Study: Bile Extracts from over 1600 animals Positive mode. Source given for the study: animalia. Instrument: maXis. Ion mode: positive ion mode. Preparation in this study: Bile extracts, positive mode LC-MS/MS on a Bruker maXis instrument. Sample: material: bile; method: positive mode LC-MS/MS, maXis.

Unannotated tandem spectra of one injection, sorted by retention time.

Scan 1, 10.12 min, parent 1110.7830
strong (>30%): 226.9537 362.9271 430.9116 702.8568
medium (5-30%): 158.9232 158.9626 200.9350 216.9272 227.9592 268.9495 292.9540 294.9336 352.8886 362.8735 363.9134 404.9124 420.8878 429.8459 430.8392 431.8426 431.9112 498.8954 500.9078 524.8090 556.8968 566.6989 566.8296 566.8940 567.8795 600.2689 634.7914 634.8652 770.7627 770.8617 848.6672 903.0796

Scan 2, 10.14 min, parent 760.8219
strong (>30%): 216.9220 226.9539
medium (5-30%): 158.9682 200.9526 218.9225 227.9562 270.9666 294.9251 324.9199 336.9344 352.8868 362.9258 420.8860 691.5406 695.5170
weak (<5%): 101.0747 160.9661 216.8544 239.1074 284.9425 285.0062 286.9559 311.0103 352.8465 354.8972 362.8935 437.2001 694.5507

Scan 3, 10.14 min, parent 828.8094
strong (>30%): 216.9211 226.9534
medium (5-30%): 158.9642 200.9594 218.9179 226.9126 282.2849 284.9188 294.9364 352.8939 362.9294 420.8812 430.9079 488.8824
weak (<5%): 162.0506 354.8995 419.9634 422.8285 548.8290

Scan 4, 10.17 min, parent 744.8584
strong (>30%): 200.9523 336.9246
medium (5-30%): 134.9984 158.9653 226.9507 270.9756 404.8958 472.8942
weak (<5%): 294.9318 540.8218

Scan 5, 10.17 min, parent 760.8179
strong (>30%): 216.9265 226.9498
medium (5-30%): 158.9646 200.9549 218.9221 226.9228 284.9017 286.9102 336.9049 341.2835 352.8865 362.9350 420.8893 691.5189 692.5383 693.5123 693.5669 694.5454 695.5417
weak (<5%): 200.9120 227.9377 288.0001 294.9286 384.9578 420.7875 488.7883

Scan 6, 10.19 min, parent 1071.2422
strong (>30%): 226.9543 467.1164 541.1266 542.1250 1003.2542 1004.2577 1005.2582
medium (5-30%): 158.9723 294.9388 336.9266 362.9261 394.8804 430.9095 431.9168 433.0375 433.0893 462.8378 467.0435 468.1049 469.0912 498.9008 507.0398 507.0956 508.1061 543.1260 544.1273 566.8638 581.1364 598.8646 615.1378 616.1356 634.8470 637.8854 1005.1308 1006.2426 1007.2608

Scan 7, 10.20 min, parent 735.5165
strong (>30%): 226.9517 667.5311 668.5320
medium (5-30%): 158.9655 200.9498 227.9584 270.9775 362.9110 362.9393 668.4549 669.5379
weak (<5%): 135.0043 216.9256 256.9236 430.9218 668.3617 692.5315 733.6982

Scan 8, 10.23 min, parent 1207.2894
strong (>30%): 226.9527 430.9145 1207.2848
medium (5-30%): 158.9508 158.9714 200.9374 225.0540 227.9513 245.0297 294.9325 299.0633 336.9249 355.0345 355.0694 362.9196 392.8649 394.8720 401.9469 420.8958 429.0850 431.1201 498.8975 504.0916 540.8984 541.1184 542.1174 566.8895 581.1330 634.8627 667.4898 684.7821 692.5125 694.8443 702.8328 846.8701 1005.2807

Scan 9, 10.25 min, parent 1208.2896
strong (>30%): 226.9541 362.9301 430.9131 1208.2850
medium (5-30%): 141.0604 158.9655 225.0400 294.9316 362.8483 362.8854 374.0842 378.9208 429.0772 430.8507 469.0959 498.9004 530.8514 541.1130 566.8614 566.9095 610.9067 634.8660 667.5198 702.8439 744.8337 770.8779 1141.3684
weak (<5%): 167.0508 239.0856 285.0033 310.9106 355.0762 432.9436 545.1182 838.8302 1026.9340

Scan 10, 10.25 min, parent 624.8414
strong (>30%): 158.9687 216.9207 226.9538 539.9990 622.0284
medium (5-30%): 135.0029 148.9584 167.0121 200.9502 208.9522 216.8839 218.9158 288.9458 340.3506 352.8817 393.9721 395.9757 396.9461 416.9604 477.9832 540.9372 621.6304 622.5941 622.9642 623.0284
weak (<5%): 245.9340 274.9312 284.0074 294.9394 362.8831 381.1288 413.9649 476.0003 478.9383 541.0178 621.8704

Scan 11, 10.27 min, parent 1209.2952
strong (>30%): 226.9500 362.9237 430.9122 1207.2965 1209.2937
medium (5-30%): 158.9611 167.0576 221.0912 241.0967 270.9747 294.9438 299.0045 336.9280 359.0337 429.0856 430.8524 472.9109 474.9760 498.8987 508.0779 530.7846 566.8317 566.8828 598.8641 618.5141 652.9554 667.1650 667.5651 676.8448 702.7976 732.7921 932.7942 1207.0935 1207.1479 1207.1925
weak (<5%): 540.8835

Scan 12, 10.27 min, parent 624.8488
strong (>30%): 226.9518 622.0276
medium (5-30%): 158.9602 200.9505 216.9230 218.9158 227.9432 245.9403 284.9514 331.9661 340.3330 393.9606 415.9754 455.9846 477.9813 539.9261 540.0045 558.0187 621.8699 622.6340 623.0231
weak (<5%): 161.0188 176.0644 256.9474 290.9357 351.9710 413.9718 414.9984 475.9827

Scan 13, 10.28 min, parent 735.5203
strong (>30%): 226.9505 667.5297
medium (5-30%): 158.9674 200.9499 227.9428 259.9205 294.9431 327.2380 341.3058 362.9325 668.5342 669.5356
weak (<5%): 134.9901 324.8947 352.8770 362.8898 496.9026 667.4278 673.5058

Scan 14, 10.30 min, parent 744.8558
strong (>30%): 200.9535 226.9535 336.9207
medium (5-30%): 135.0039 201.9383 270.9773 404.9068 472.8989
weak (<5%): 158.9619 216.9091 270.0025

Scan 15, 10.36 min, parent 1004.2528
strong (>30%): 226.9524 362.9285
medium (5-30%): 158.9658 200.9494 216.9230 270.9847 294.9102 294.9495 336.9292 352.8980 420.8521 430.8660 430.9179 462.8721 498.9042 566.8903 598.8251 618.5138
weak (<5%): 159.9766 256.9086 272.1657 301.1957 379.2071 437.2157 516.1329 608.8783 634.8793 651.3530 719.8568

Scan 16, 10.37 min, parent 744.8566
strong (>30%): 200.9554
medium (5-30%): 135.0047 158.9632 226.9544 265.9657 268.9315 270.9792 336.9307 404.9090
weak (<5%): 176.0688 406.9402 472.8667 617.5067

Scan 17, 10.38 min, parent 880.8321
strong (>30%): 200.9550 226.9496 270.9722 336.9188 404.9130
medium (5-30%): 135.0078 158.9597 200.9127 201.9580 216.9253 218.9135 226.8752 227.9595 268.9668 269.9984 338.9311 358.1659 362.9125 362.9465 406.9236 420.8785 430.9161 432.9167 472.8507 472.9023 474.9396 488.8832 540.9101 608.8665 876.5953 877.6329

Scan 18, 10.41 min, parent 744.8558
strong (>30%): 200.9534 226.9525 336.9258
medium (5-30%): 135.0014 158.9654 216.9195 265.9602 268.9359 268.9745 270.9789 338.9673 404.9138 405.9262 472.9079
weak (<5%): 284.9351 294.9415 338.9266 420.8855 742.6392

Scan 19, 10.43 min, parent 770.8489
strong (>30%): 226.9521
medium (5-30%): 158.9635 362.9309 430.9130
weak (<5%): 227.9518 294.9305

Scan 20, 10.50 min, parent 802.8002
strong (>30%): 226.9513
medium (5-30%): 158.9621 200.9544 216.9226 227.9489 270.9851 294.9353 336.9352 362.9244 430.9174
weak (<5%): 135.0064 158.9349 256.9526 667.4879

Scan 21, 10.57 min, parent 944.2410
strong (>30%): 226.9539 944.2415
medium (5-30%): 158.9667 200.9574 270.9776 294.9378 336.9275 355.0708 362.9256 404.9264 430.9148 436.9274 472.8999 566.8829 608.8605
weak (<5%): 164.0570 223.0600 227.9549 260.9402 269.9768 299.1273 352.8937 357.0870 360.0232 375.0740 385.0685 401.9382 404.8868 432.0862 437.2063 437.7884 464.9164 528.9828 540.8853 556.8214 702.8747

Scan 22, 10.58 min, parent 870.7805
strong (>30%): 226.9494
medium (5-30%): 158.9464 158.9672 200.9403 200.9592 216.9219 226.9016 256.9538 270.9760 292.9532 294.9418 296.9470 336.9292 362.9251 394.8888 430.9125 868.6815
weak (<5%): 227.9523 326.9059 396.9223 404.9084 458.9055 566.9043

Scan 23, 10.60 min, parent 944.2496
strong (>30%): 226.9526 944.2396
medium (5-30%): 158.9644 174.9068 200.9528 216.9164 227.9543 235.0546 237.0744 268.9244 268.9612 299.0414 336.8448 336.9295 343.0282 355.0660 362.9271 363.9105 380.9377 404.9039 404.9376 420.8577 420.8978 430.9112 472.9038 540.8681 540.9012 617.4589 639.9689

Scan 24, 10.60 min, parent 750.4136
strong (>30%): 709.3824 710.3763 711.3819
medium (5-30%): 158.9652 200.9517 216.9256 226.9546 270.9775 693.3228 710.3093 712.3751 713.3736 750.4075

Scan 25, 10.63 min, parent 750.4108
strong (>30%): 709.3802 710.3822 711.3804
medium (5-30%): 158.9662 200.9560 216.9254 226.9149 226.9564 270.9690 709.2118 712.3851
weak (<5%): 202.9574 430.9173 693.3451

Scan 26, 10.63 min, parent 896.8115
strong (>30%): 226.9520
medium (5-30%): 158.9536 158.9680 200.9505 216.9250 218.9256 227.9531 270.9748 294.9401 295.8972 336.9232 352.8531 352.8926 362.9250 420.8837 422.8848 430.8848 430.9209 488.8630 489.8899 558.8706
weak (<5%): 158.9898 175.1385 284.9270 284.9563 286.9103 311.0106 312.9865 380.9620 449.9249 472.8707 490.9052 540.9098 547.9327 684.8812 782.4286

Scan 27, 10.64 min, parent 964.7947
strong (>30%): 226.9528
medium (5-30%): 120.9857 135.0038 158.9644 200.9564 216.9164 218.9148 226.9023 270.9704 286.9252 286.9697 294.9432 336.9223 352.8766 352.9064 354.8796 362.9234 404.9263 418.8585 420.8571 420.8815 421.8975 422.6799 430.9061 462.8785 472.9160 489.9008 511.3104 543.4723 556.8688 624.8585 634.8752 692.8273
weak (<5%): 298.9453 488.7343 702.8484

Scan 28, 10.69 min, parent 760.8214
strong (>30%): 216.9267 226.9512
medium (5-30%): 135.0095 158.9648 200.9546 218.9232 227.9571 270.9769 294.9305 336.9165 352.8556 352.8899 354.8927 362.9055 391.2194 404.9232 420.8841 695.5447
weak (<5%): 216.8760 228.9538

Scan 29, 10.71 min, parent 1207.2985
strong (>30%): 226.9550 430.9170 1207.2930
medium (5-30%): 158.9626 167.0554 216.9055 225.0401 243.9383 270.9823 294.9395 299.0686 355.0686 356.0729 359.0718 362.9246 430.0630 430.0908 447.1064 472.9001 498.8794 498.8990 566.8881 608.8819 627.9309 634.8813 666.8264 667.8023 692.8262 702.8651 704.8973 731.8000 754.8755 770.8577 802.8235 869.5242 870.5941

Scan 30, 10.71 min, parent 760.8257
strong (>30%): 216.9238 226.9512
medium (5-30%): 158.9408 158.9649 200.9551 218.8833 218.9168 227.9612 284.8978 336.9377 352.8953 362.9104 420.8780 430.9111 695.5048 695.5621 696.5771
weak (<5%): 295.9975 352.8441 354.8943 422.9090 498.8982 631.4119

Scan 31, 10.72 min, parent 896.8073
strong (>30%): 216.9241 226.9513
medium (5-30%): 158.9664 200.9547 218.9108 270.9814 286.9877 352.9013 354.8875 362.9165 420.8809 422.8907 430.9145 472.9030 473.9060 488.8915 566.9012
weak (<5%): 216.8504 243.9370 271.9683 294.9528 298.0078 353.8927 354.9545 355.9025 360.3124 378.8828 420.7877 473.9888 490.9346 541.6209 556.8533 556.8881

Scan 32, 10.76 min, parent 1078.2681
strong (>30%): 1078.2716
medium (5-30%): 226.9529 362.9246 430.9152
weak (<5%): 135.0047 158.9637 162.0665 216.8936 216.9248 223.0680 239.0855 270.9759 336.9316 355.0679 356.0645 360.0404 361.0282 362.0198 362.8695 371.1082 373.0992 430.0619 431.0901 462.8705 464.8945 498.8293 498.8999 515.8664 530.8923 600.9286 608.8831 630.3913 634.8636 668.8649 770.8578 943.2499

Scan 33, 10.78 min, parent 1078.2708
strong (>30%): 1078.2704
medium (5-30%): 226.9527
weak (<5%): 158.9506 224.0739 270.9652 281.0257 285.0016 294.9279 297.0817 301.0596 336.9265 352.8821 355.0691 356.0364 356.0753 357.0624 359.0178 359.0448 362.9254 371.1058 373.0781 374.0813 375.0517 394.8977 396.8928 404.9172 416.0446 430.0855 430.9167 432.0970 447.1191 462.8633 498.8983 566.8735 598.8289 634.8947

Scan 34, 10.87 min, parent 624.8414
strong (>30%): 226.9512 622.0242 623.0366
medium (5-30%): 158.9678 200.9220 200.9569 216.9210 218.8996 218.9205 226.9136 270.9745 311.3119 312.3011 336.9243 351.9569 415.9616 477.9788 539.9938 558.9901 622.6111
weak (<5%): 340.3672 352.8807 393.9813 455.9763 541.0145 558.0068 622.5233

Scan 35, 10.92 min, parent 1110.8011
strong (>30%): 226.9505 362.9254 430.9111 498.9006 566.8816
medium (5-30%): 158.9628 216.9240 243.9437 265.9416 270.9710 294.9391 296.9871 352.8818 404.9245 430.8059 431.9163 498.8286 540.8738 567.8939 634.8461 634.8828 678.9070 702.2507 702.8694 706.9083 770.8201 770.8622
weak (<5%): 277.8768 488.8643 498.7657 500.9052 635.0283 635.7993 637.8219 838.8568

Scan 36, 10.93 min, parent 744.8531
strong (>30%): 200.9539 226.9550 336.9305
medium (5-30%): 135.0054 226.9017 265.9570 269.9803 270.9742 404.9057 406.8622

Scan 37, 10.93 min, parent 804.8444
strong (>30%): 226.9513 362.9277
medium (5-30%): 158.9616 200.9533 270.9771 294.9429 296.9883 326.8942 396.9151 430.8389 430.9140 435.0703 464.9315 498.9130 566.8292 566.8815
weak (<5%): 200.9097 202.0047 228.9586 270.9440 294.8425 332.8978 401.9348 430.8698 532.9188 770.8292 802.6340

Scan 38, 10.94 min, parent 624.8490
strong (>30%): 216.9222 226.9499 622.0269
medium (5-30%): 135.0051 158.9634 200.9514 218.9224 285.0065 331.9422 340.3461 340.3719 393.9706 455.9789 475.9901 477.9985 540.0122 541.0436 557.9846 558.0364 621.6163 621.9109 622.9739 623.0445
weak (<5%): 148.9307 149.0220 174.9422 229.9498 233.9126 270.9834 351.9625 352.8852

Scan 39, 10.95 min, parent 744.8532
strong (>30%): 200.9520
medium (5-30%): 158.9657 226.9535 270.9803 336.9216
weak (<5%): 271.9771 294.9403

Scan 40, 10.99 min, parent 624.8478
strong (>30%): 226.9504 622.0247
medium (5-30%): 158.9667 200.9557 216.9214 393.9579 413.9810 415.9732 455.9920 475.9944 477.9840 540.0135 541.0121 558.0287 622.5977 623.0182
weak (<5%): 134.9905 135.0101 200.0160 227.9513 539.9213
